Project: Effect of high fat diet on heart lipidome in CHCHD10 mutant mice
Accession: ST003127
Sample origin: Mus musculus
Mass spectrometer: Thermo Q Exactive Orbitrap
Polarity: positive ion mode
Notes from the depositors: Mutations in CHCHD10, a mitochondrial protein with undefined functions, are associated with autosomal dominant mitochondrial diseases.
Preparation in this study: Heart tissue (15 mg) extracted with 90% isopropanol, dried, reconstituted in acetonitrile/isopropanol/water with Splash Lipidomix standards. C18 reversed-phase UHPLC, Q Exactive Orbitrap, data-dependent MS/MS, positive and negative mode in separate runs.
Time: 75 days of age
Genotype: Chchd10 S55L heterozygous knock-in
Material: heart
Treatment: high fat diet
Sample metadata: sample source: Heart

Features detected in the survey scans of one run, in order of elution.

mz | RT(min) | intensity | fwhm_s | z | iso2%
498.2356 | 6.93 | 3.4e5 | 10 | 1 | -
600.4852 | 6.93 | 3.0e5 | 8 | 1 | -
544.2320 | 6.93 | 2.6e5 | 8 | - | -
400.3784 | 6.95 | 3.2e5 | 8 | 1 | -
369.3837 | 6.95 | 2.9e5 | 10 | 1 | -
370.3678 | 6.99 | 6.4e5 | 10 | 1 | -
478.3888 | 7.03 | 7.6e5 | 10 | 1 | -
440.3730 | 7.03 | 4.0e5 | 10 | 1 | -
468.3080 | 7.05 | 1.8e6 | 8 | 1 | 6
490.2899 | 7.05 | 4.1e5 | 8 | 1 | -
486.2952 | 7.07 | 3.5e6 | 8 | 1 | 4
508.2772 | 7.07 | 1.3e6 | 8 | 1 | -
440.3140 | 7.07 | 4.2e5 | 7 | 1 | -
502.2689 | 7.07 | 3.7e5 | 8 | 1 | -
927.6195 | 7.07 | 3.0e5 | 6 | 1 | -
420.3315 | 7.09 | 5.1e5 | 67 | - | -
546.3527 | 7.17 | 4.2e6 | 9 | 1 | 4
562.3265 | 7.17 | 9.8e5 | 9 | 1 | 8
638.4022 | 7.17 | 5.5e5 | 9 | 1 | 9
624.3867 | 7.17 | 4.3e5 | 9 | 1 | -
631.3302 | 7.19 | 2.7e5 | 10 | 1 | -
489.3354 | 7.21 | 3.4e5 | 7 | 1 | -
466.3303 | 7.21 | 3.3e5 | 9 | 1 | -
511.3179 | 7.23 | 4.7e5 | 9 | 1 | -
270.3153 | 7.25 | 8.8e5 | 9 | 1 | -
550.3867 | 7.27 | 1.9e6 | 9 | 1 | 6
494.3607 | 7.29 | 4.1e5 | 10 | 1 | -
472.3994 | 7.31 | 3.2e6 | 12 | 1 | 5
377.2660 | 7.31 | 2.9e5 | 9 | 1 | -
326.3779 | 7.33 | 4.9e5 | 9 | 1 | -
393.2971 | 7.35 | 2.6e5 | 47 | 1 | -
498.4145 | 7.39 | 2.4e6 | 8 | 1 | -
780.5572 | 7.39 | 3.2e5 | 9 | - | -
700.4527 | 7.39 | 2.7e5 | 6 | - | -
608.3917 | 7.41 | 1.7e6 | 13 | - | -
666.3093 | 7.41 | 5.7e5 | 5 | - | -
555.1780 | 7.41 | 3.5e5 | 5 | - | -
1154.6921 | 7.43 | 1.6e6 | 14 | - | -
808.5342 | 7.45 | 3.8e6 | 10 | - | -
1112.7047 | 7.45 | 1.4e6 | 10 | - | -
552.3287 | 7.45 | 1.1e6 | 7 | - | -
648.4227 | 7.45 | 1.0e6 | 8 | - | -
622.4078 | 7.47 | 1.8e6 | 13 | 1 | -
805.0253 | 7.47 | 1.4e6 | 10 | 2 | -
1100.6443 | 7.47 | 1.3e6 | 10 | 1 | -
814.5127 | 7.47 | 1.1e6 | 7 | - | -
1137.7032 | 7.47 | 9.8e5 | 7 | - | -
1058.7193 | 7.49 | 3.2e6 | 8 | 2 | -
1074.1922 | 7.49 | 2.3e6 | 8 | 2 | -
1005.6843 | 7.49 | 2.3e6 | 8 | 1 | -
1066.7053 | 7.49 | 1.5e6 | 8 | 2 | -
341.3042 | 7.49 | 1.4e6 | 8 | - | -
524.6895 | 7.49 | 1.1e6 | 9 | - | -
614.3630 | 7.49 | 1.0e6 | 10 | - | -
261.9302 | 7.49 | 4.2e5 | 7 | - | -
506.3590 | 7.51 | 5.1e6 | 12 | 1 | -
1077.6991 | 7.51 | 1.4e6 | 6 | 2 | -
1112.2029 | 7.51 | 1.3e6 | 7 | - | -
813.0119 | 7.51 | 1.1e6 | 8 | 2 | -
1109.1932 | 7.51 | 1.0e6 | 8 | 2 | -
1071.2207 | 7.53 | 2.0e6 | 9 | - | -
1027.6672 | 7.53 | 1.4e6 | 7 | 1 | -
608.3239 | 7.53 | 1.3e6 | 16 | - | -
808.0326 | 7.55 | 4.5e6 | 12 | 1 | -
543.3421 | 7.55 | 2.3e6 | 12 | 2 | -
1073.7497 | 7.55 | 1.4e6 | 5 | - | -
374.3620 | 7.55 | 1.0e6 | 12 | - | -
551.3297 | 7.55 | 8.5e5 | 9 | - | -
1127.6745 | 7.55 | 6.8e5 | 8 | - | -
614.3401 | 7.57 | 1.9e6 | 19 | 1 | -
679.4752 | 7.57 | 1.1e6 | 15 | 1 | -
812.5085 | 7.57 | 7.9e5 | 10 | - | -
1155.6970 | 7.57 | 7.0e5 | 6 | - | -
809.5373 | 7.57 | 5.6e5 | 6 | - | -
626.2954 | 7.57 | 5.3e5 | 7 | - | -
687.2784 | 7.57 | 4.9e5 | 7 | - | -
666.3102 | 7.61 | 8.2e5 | 8 | - | -
644.3265 | 7.61 | 3.6e5 | 5 | - | -
809.5766 | 7.61 | 3.6e5 | 13 | 2 | -
584.4739 | 7.61 | 3.1e5 | 8 | - | -
630.3061 | 7.61 | 2.8e5 | 6 | - | -
631.3292 | 7.62 | 1.8e6 | 12 | - | -
572.3674 | 7.62 | 8.5e5 | 7 | - | -
582.4210 | 7.62 | 4.3e5 | 6 | - | -
647.3027 | 7.62 | 3.8e5 | 5 | - | -
662.4395 | 7.62 | 3.6e5 | 8 | 1 | -
428.3730 | 7.62 | 3.1e5 | 19 | - | -
625.3119 | 7.62 | 2.5e5 | 7 | - | -
623.2882 | 7.62 | 2.5e5 | 6 | - | -
452.3128 | 7.64 | 8.0e5 | 7 | 1 | -
604.3100 | 7.64 | 4.0e5 | 7 | - | -
566.3453 | 7.64 | 3.6e5 | 16 | 1 | -
784.5768 | 7.64 | 2.6e5 | 7 | 1 | -
300.2892 | 7.66 | 8.2e5 | 9 | 1 | -
442.3885 | 7.68 | 2.9e5 | 8 | 1 | -
541.3658 | 7.70 | 4.0e5 | 8 | 1 | -
563.3487 | 7.70 | 3.5e5 | 7 | 1 | -
376.3180 | 7.70 | 3.0e5 | 15 | 1 | -
393.2965 | 7.70 | 2.7e5 | 12 | - | -
1049.6499 | 7.72 | 6.2e5 | 6 | 1 | -
594.2743 | 7.72 | 3.4e5 | 16 | - | -
540.4455 | 7.72 | 3.2e5 | 18 | 1 | -
716.4474 | 7.72 | 2.6e5 | 6 | - | -
510.3550 | 7.74 | 1.2e6 | 9 | 1 | -
694.4638 | 7.74 | 8.9e5 | 12 | 1 | 17
636.4229 | 7.74 | 4.8e5 | 9 | - | -
588.2581 | 7.74 | 4.1e5 | 16 | 1 | -
532.3369 | 7.74 | 3.7e5 | 7 | - | -
666.4690 | 7.74 | 3.3e5 | 12 | 1 | -
1027.6680 | 7.76 | 4.1e6 | 12 | 1 | 16
650.4382 | 7.76 | 1.0e6 | 9 | 1 | -
354.3360 | 7.76 | 9.5e5 | 13 | 1 | -
1043.6416 | 7.76 | 4.7e5 | 10 | 1 | -
940.1944 | 7.76 | 4.7e5 | 6 | 1 | -
580.3594 | 7.76 | 2.6e5 | 15 | 1 | -
497.3428 | 7.78 | 5.7e5 | 14 | 1 | -
996.6112 | 7.78 | 4.5e5 | 12 | - | -
609.3942 | 7.78 | 3.2e5 | 14 | - | -
740.5505 | 7.78 | 3.2e5 | 8 | 1 | -
1008.1026 | 7.78 | 2.8e5 | 6 | - | -
838.5569 | 7.78 | 2.8e5 | 15 | 1 | -
461.2627 | 7.78 | 2.8e5 | 13 | - | -
581.2405 | 7.78 | 2.7e5 | 13 | - | -
1008.6064 | 7.80 | 1.3e6 | 13 | - | -
529.3987 | 7.80 | 7.4e5 | 12 | 1 | 9
310.3094 | 7.80 | 7.3e5 | 8 | 1 | -
566.2755 | 7.80 | 6.7e5 | 14 | 1 | -
1019.5572 | 7.80 | 5.5e5 | 9 | 1 | 50
421.2708 | 7.80 | 5.1e5 | 8 | 1 | -
990.0978 | 7.80 | 3.8e5 | 7 | 2 | -
480.3445 | 7.80 | 3.1e5 | 21 | - | -
839.0996 | 7.80 | 2.9e5 | 19 | 2 | -
1001.0877 | 7.80 | 2.8e5 | 7 | 1 | 50
569.4282 | 7.80 | 2.8e5 | 10 | 1 | -
1001.5905 | 7.82 | 1.9e6 | 10 | 1 | 27
986.1227 | 7.82 | 1.3e6 | 9 | 1 | -
336.3255 | 7.82 | 7.7e5 | 12 | - | -
583.4439 | 7.82 | 7.4e5 | 9 | 1 | -
1023.5711 | 7.82 | 6.9e5 | 14 | 1 | -
1016.5513 | 7.82 | 5.0e5 | 12 | 1 | 46
741.9545 | 7.82 | 4.9e5 | 7 | 2 | -
501.2974 | 7.82 | 4.6e5 | 10 | 2 | -
982.6134 | 7.82 | 4.4e5 | 8 | 2 | -
993.6036 | 7.82 | 4.2e5 | 8 | 2 | -
1005.0956 | 7.82 | 4.1e5 | 9 | - | -
579.2698 | 7.82 | 3.2e5 | 13 | 1 | -
676.4535 | 7.82 | 3.0e5 | 9 | - | -
566.3808 | 7.84 | 3.5e6 | 9 | 1 | 6
997.1129 | 7.84 | 5.9e5 | 10 | 2 | -
576.4004 | 7.84 | 3.5e5 | 9 | 1 | -
1007.6032 | 7.86 | 2.6e6 | 13 | - | -
1009.6116 | 7.86 | 4.2e5 | 13 | - | -
704.4489 | 7.86 | 2.8e5 | 8 | 1 | -
1039.5388 | 7.86 | 2.7e5 | 13 | - | -
508.3391 | 7.88 | 1.3e6 | 8 | 1 | -
1041.5408 | 7.88 | 3.2e5 | 14 | - | -
838.5980 | 7.88 | 3.0e5 | 16 | - | -
1015.5856 | 7.88 | 2.8e5 | 9 | 2 | -
989.6573 | 7.88 | 2.8e5 | 7 | 1 | -
544.3374 | 7.88 | 2.6e5 | 18 | - | -
526.2872 | 7.90 | 3.0e6 | 19 | 1 | 5
548.3582 | 7.90 | 1.2e6 | 8 | 1 | -
326.3048 | 7.90 | 1.1e6 | 9 | 1 | -
1029.5867 | 7.90 | 5.9e5 | 16 | 1 | -
542.2609 | 7.90 | 5.9e5 | 18 | 1 | -
496.4203 | 7.90 | 3.2e5 | 27 | 1 | -
588.3630 | 7.90 | 3.0e5 | 7 | - | -
696.5248 | 7.92 | 4.8e5 | 8 | 1 | -
848.5102 | 7.92 | 2.7e5 | 8 | 1 | -
538.3863 | 7.94 | 1.2e6 | 11 | 1 | -
786.5995 | 7.94 | 8.7e5 | 8 | 1 | -
876.7997 | 7.94 | 6.6e5 | 6 | 1 | -
902.8153 | 7.94 | 6.4e5 | 5 | 1 | -
664.4539 | 7.94 | 5.9e5 | 11 | 1 | -
810.6005 | 7.94 | 5.3e5 | 8 | 1 | 26
874.7843 | 7.94 | 5.1e5 | 8 | 1 | -
904.8290 | 7.94 | 4.6e5 | 7 | 1 | -
900.8000 | 7.94 | 4.4e5 | 6 | 1 | -
788.6143 | 7.94 | 4.2e5 | 8 | 1 | -
560.3674 | 7.94 | 3.5e5 | 7 | 1 | -
850.7843 | 7.94 | 3.3e5 | 7 | 1 | -
848.7691 | 7.94 | 2.8e5 | 5 | 1 | -
385.1669 | 7.94 | 2.8e5 | 7 | - | -
342.3726 | 7.94 | 2.8e5 | 11 | 1 | -
760.5831 | 7.94 | 2.7e5 | 7 | 1 | -
782.5679 | 7.94 | 2.6e5 | 8 | - | -
442.2161 | 7.94 | 2.6e5 | 7 | 1 | -
373.2110 | 7.96 | 8.4e5 | 8 | 1 | -
435.1815 | 7.96 | 3.9e5 | 10 | 1 | -
611.2655 | 7.96 | 3.5e5 | 13 | 1 | -
367.1942 | 7.96 | 3.4e5 | 8 | 1 | -
389.1848 | 7.96 | 2.8e5 | 7 | - | -
646.2469 | 7.96 | 2.6e5 | 11 | 1 | -
530.3577 | 8.04 | 3.7e5 | 10 | 1 | -
508.3765 | 8.06 | 4.3e6 | 10 | 1 | 5
652.4995 | 8.06 | 4.0e5 | 10 | 1 | 9
654.3322 | 8.06 | 2.9e5 | 10 | 1 | -
651.3804 | 8.08 | 6.2e5 | 11 | 1 | 8
454.3890 | 8.10 | 1.4e6 | 17 | 1 | 5
537.3338 | 8.24 | 4.6e5 | 10 | 1 | -
